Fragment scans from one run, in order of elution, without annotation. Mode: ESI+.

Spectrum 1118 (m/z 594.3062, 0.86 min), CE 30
Peak	m/z	RelativeIntensity
1	183.0916	10000
2	184.0949	334

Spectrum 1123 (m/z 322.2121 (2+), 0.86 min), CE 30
Peak	m/z	RelativeIntensity
1	322.2100	10000
2	215.1524	6787
3	193.1377	5933
4	102.0912	5791
5	123.1166	5703
6	460.2589	4045
7	272.1691	3562
8	216.1242	3069
9	140.0671	2632
10	202.1066	2590
11	79.7883	2556
12	86.9546	2532
13	318.8174	2352
14	551.9633	2314
15	271.5482	2256

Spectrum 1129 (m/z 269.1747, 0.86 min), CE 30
Peak	m/z	RelativeIntensity
1	269.1776	10000
2	89.0595	9925
3	251.1643	8735
4	69.0702	8660
5	109.1007	8409
6	135.1171	6591
7	139.1119	6386
8	127.1117	6265
9	126.0911	6156
10	121.1011	6043
11	183.1023	6009
12	123.1178	5771
13	134.0893	5419
14	61.0245	5101
15	141.0902	5042
16	113.0593	4845
17	163.1146	4724
18	157.1539	4665

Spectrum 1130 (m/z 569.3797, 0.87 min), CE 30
Peak	m/z	RelativeIntensity
1	569.3856	10000
2	298.2017	6328
3	72.0807	3813
4	362.7579	3701
5	302.1702	2213
6	365.9925	2001

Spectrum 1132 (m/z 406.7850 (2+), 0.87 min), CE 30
Peak	m/z	RelativeIntensity
1	406.7850	10000
2	102.0910	7715
3	629.4006	4829
4	146.1174	2637
5	123.1171	2180
6	356.7418	1478
7	630.4087	1313
8	256.1919	1092
9	585.3741	914
10	264.1432	881
11	202.1073	840
12	212.4184	574
13	611.0601	572
14	215.1545	512
15	85.3260	506
16	171.1178	494
17	131.6352	489

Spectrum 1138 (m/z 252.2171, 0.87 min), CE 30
Peak	m/z	RelativeIntensity
1	89.0593	10000
2	234.1852	4531
3	216.1758	2416
4	90.0633	1980
5	212.8915	1843

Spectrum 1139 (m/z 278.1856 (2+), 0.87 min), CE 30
Peak	m/z	RelativeIntensity
1	149.0236	10000
2	171.1254	9443
3	278.1838	8096
4	123.1170	5890
5	258.1712	5364
6	115.0751	3915
7	159.0673	3392
8	216.1233	3364
9	97.0651	3299
10	202.1075	3145
11	113.0963	2976
12	171.0654	2841
13	63.6391	2700
14	83.6372	2655
15	441.1413	2627
16	122.7099	2560
17	60.0625	2353

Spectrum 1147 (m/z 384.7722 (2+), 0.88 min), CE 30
Peak	m/z	RelativeIntensity
1	102.0912	10000
2	384.7722	7144
3	585.3745	5112
4	123.1166	1969
5	586.3781	1447
6	202.1071	1067
7	234.1775	864
8	284.1856	715
9	128.1067	448
10	103.0945	417
11	81.0697	388
12	184.1694	350
13	302.1968	342
14	707.4862	282
15	402.2112	278
16	193.1396	272
17	84.0805	242

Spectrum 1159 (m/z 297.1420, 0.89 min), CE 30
Peak	m/z	RelativeIntensity
1	133.0651	10000
2	123.0810	6846
3	279.1952	6049
4	237.1853	5783
5	95.0859	5325
6	151.1111	4702
7	81.0703	4631
8	123.1171	4553
9	295.0239	4325
10	80.1153	3816
11	88.9607	3794
12	147.8341	3648

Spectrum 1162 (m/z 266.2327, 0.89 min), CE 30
Peak	m/z	RelativeIntensity
1	60.0807	10000
2	66.9161	804
3	123.0804	714

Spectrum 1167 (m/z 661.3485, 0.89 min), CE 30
Peak	m/z	RelativeIntensity
1	247.1441	10000
2	184.0736	1125
3	284.1950	803
4	260.9164	748
5	323.6928	588
6	200.9693	564
7	461.0783	556
8	257.1597	494

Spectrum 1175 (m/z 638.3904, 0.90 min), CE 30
Peak	m/z	RelativeIntensity
1	184.0737	10000
2	469.4545	4404
3	209.2534	4146
4	619.7777	3811

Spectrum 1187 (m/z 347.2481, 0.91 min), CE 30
Peak	m/z	RelativeIntensity
1	347.2499	10000
2	101.1123	526
3	99.0436	512
4	267.0901	491
5	58.8979	450

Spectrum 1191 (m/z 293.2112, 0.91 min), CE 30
Peak	m/z	RelativeIntensity
1	117.9298	10000
2	151.1118	8780
3	109.0653	7509
4	120.0472	6767

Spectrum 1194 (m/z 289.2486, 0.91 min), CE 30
Peak	m/z	RelativeIntensity
1	289.2509	10000
2	195.1861	7021
3	271.2385	6372
4	213.1955	5449
5	169.0863	4688
6	183.1765	3550
7	139.1116	3291

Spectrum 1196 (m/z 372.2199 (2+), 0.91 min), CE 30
Peak	m/z	RelativeIntensity
1	88.1122	10000
2	102.0914	6753
3	123.1171	5669
4	215.1154	4956
5	265.1607	3508
6	446.2417	3164
7	144.9676	2957
8	290.1595	2852
9	216.1239	2820
10	360.1653	2791
11	80.3752	2769
12	228.1463	2632
13	112.3490	2462
14	270.7012	2256
15	101.2587	2252

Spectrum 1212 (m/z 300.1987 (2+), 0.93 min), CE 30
Peak	m/z	RelativeIntensity
1	193.1383	10000
2	102.0911	7207
3	216.1226	6309
4	300.1984	6084
5	123.1166	5493
6	302.1960	3767
7	416.2280	2827
8	193.6398	2551
9	202.1078	1987
10	159.0650	1208
11	345.2410	854
12	81.0696	850
13	217.1265	758
14	417.2313	682
15	324.2161	611
16	206.1458	601
17	115.0387	556
18	303.1991	533
19	124.1203	488
20	128.1065	487
21	176.0914	485
22	234.1772	449
23	424.3064	432
24	441.3290	426
25	99.0437	411
26	538.3397	396
27	242.1395	383
28	193.1610	359

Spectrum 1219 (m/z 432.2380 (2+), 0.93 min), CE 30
Peak	m/z	RelativeIntensity
1	119.0854	10000
2	102.0912	6279
3	120.0888	6147
4	434.7803	5464
5	202.1074	4453
6	334.7273	3972
7	135.0800	3159
8	435.2831	2988
9	123.1165	2744
10	136.0839	2686
11	121.0926	1832
12	335.2294	1514
13	585.3749	1501
14	685.3942	1487
15	485.2877	1407
16	284.1855	1235
17	137.0862	950
18	435.2023	819
19	376.2589	800
20	417.2156	664
21	312.7146	556
22	147.0655	490
23	234.1780	465
24	385.2713	448
25	129.0554	442
26	283.1457	437
27	203.1127	433
28	686.3866	426

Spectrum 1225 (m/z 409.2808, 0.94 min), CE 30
Peak	m/z	RelativeIntensity
1	409.2820	10000
2	309.1915	4673
3	196.0712	4053
4	127.1126	2455
5	253.1309	2267
6	329.7900	1927
7	252.1344	1816
8	378.8199	1681

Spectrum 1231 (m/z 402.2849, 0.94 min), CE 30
Peak	m/z	RelativeIntensity
1	88.1120	10000
2	119.0495	3997
3	175.1566	3523
4	119.1449	3408
5	82.9634	3313
6	109.1010	2893
7	245.1239	2698

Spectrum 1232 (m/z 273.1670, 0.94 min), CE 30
Peak	m/z	RelativeIntensity
1	123.1167	10000
2	273.1636	8384
3	109.1009	6465
4	186.2008	5815
5	121.1018	5742
6	52.0640	5605
7	113.0959	5488
8	157.1210	5361
9	155.0213	4939

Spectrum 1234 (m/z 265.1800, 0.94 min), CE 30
Peak	m/z	RelativeIntensity
1	109.1013	10000
2	235.1028	6527
3	146.1120	6318
4	61.8919	5965
5	139.1507	5772

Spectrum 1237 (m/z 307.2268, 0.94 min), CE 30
Peak	m/z	RelativeIntensity
1	307.2311	10000
2	112.5286	8786
3	101.1423	7073
4	74.1407	6629

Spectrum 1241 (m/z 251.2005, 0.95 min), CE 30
Peak	m/z	RelativeIntensity
1	109.1011	10000
2	137.1326	6851
3	123.1163	5454
4	111.0806	5288
5	127.1115	5117
6	123.0810	4832
7	109.0648	4646
8	151.1125	4292
9	124.0033	3933
10	227.0444	3716

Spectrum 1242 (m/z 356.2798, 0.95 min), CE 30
Peak	m/z	RelativeIntensity
1	73.0467	10000
2	88.1118	5806
3	135.0800	3367

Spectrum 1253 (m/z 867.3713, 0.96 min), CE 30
Peak	m/z	RelativeIntensity
1	453.1667	10000
2	184.0733	3225
3	454.1725	562
4	728.4426	499
5	568.1252	471

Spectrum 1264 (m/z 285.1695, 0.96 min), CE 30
Peak	m/z	RelativeIntensity
1	69.0700	10000
2	166.1391	8511

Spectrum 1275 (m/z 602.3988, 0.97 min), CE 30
Peak	m/z	RelativeIntensity
1	602.4005	10000
2	102.0914	2976
3	216.1230	2922
4	217.1265	2510
5	184.1700	2144
6	185.1736	1978
7	123.1169	1698
8	300.2057	1493
9	299.2029	1466
10	186.1777	1096
11	84.0808	1084
12	103.0953	1063
13	218.1276	1039
14	386.2708	933
15	476.8554	933
16	285.2649	812

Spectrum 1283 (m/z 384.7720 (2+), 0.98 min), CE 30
Peak	m/z	RelativeIntensity
1	384.7720	10000
2	102.0911	4434
3	334.7277	4299
4	585.3745	2568
5	335.2289	2073
6	123.1166	1572
7	234.1775	1528
8	284.6826	1037
9	193.1385	991
10	314.7122	841
11	202.1076	796
12	586.3782	767
13	184.1690	755
14	485.2845	617
15	184.1340	532
16	234.6790	472
17	628.4156	415
18	284.1850	406
19	285.1848	403
20	264.6671	393
21	302.1958	374
22	81.0697	313
23	88.1121	287
24	128.1068	275
25	85.0646	228
26	193.6400	212
27	486.2840	208
28	467.3478	189

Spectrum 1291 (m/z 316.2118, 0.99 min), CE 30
Peak	m/z	RelativeIntensity
1	184.1695	10000
2	316.2093	9888
3	102.0912	9048
4	216.1227	4390
5	123.1164	2468
6	176.0919	1333
7	111.0805	670
8	113.0951	518
9	128.1067	475
10	234.1800	472
11	159.0646	470
12	88.1116	410

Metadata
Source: Caenorhabditis elegans
Acquired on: Thermo Orbitrap ID-X Tribrid
Sample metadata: time: day 1 adult; medium: NGM plates with OP50, 51 mM NaCl; genotype: wild type; method: positive mode lipidomics, C18; material: whole worms (day 1 adults); chromatography: Reversed phase; Thermo Accucore Vanquish C18+ UHPLC (100 x 2.1mm, 1.5um)
Dataset: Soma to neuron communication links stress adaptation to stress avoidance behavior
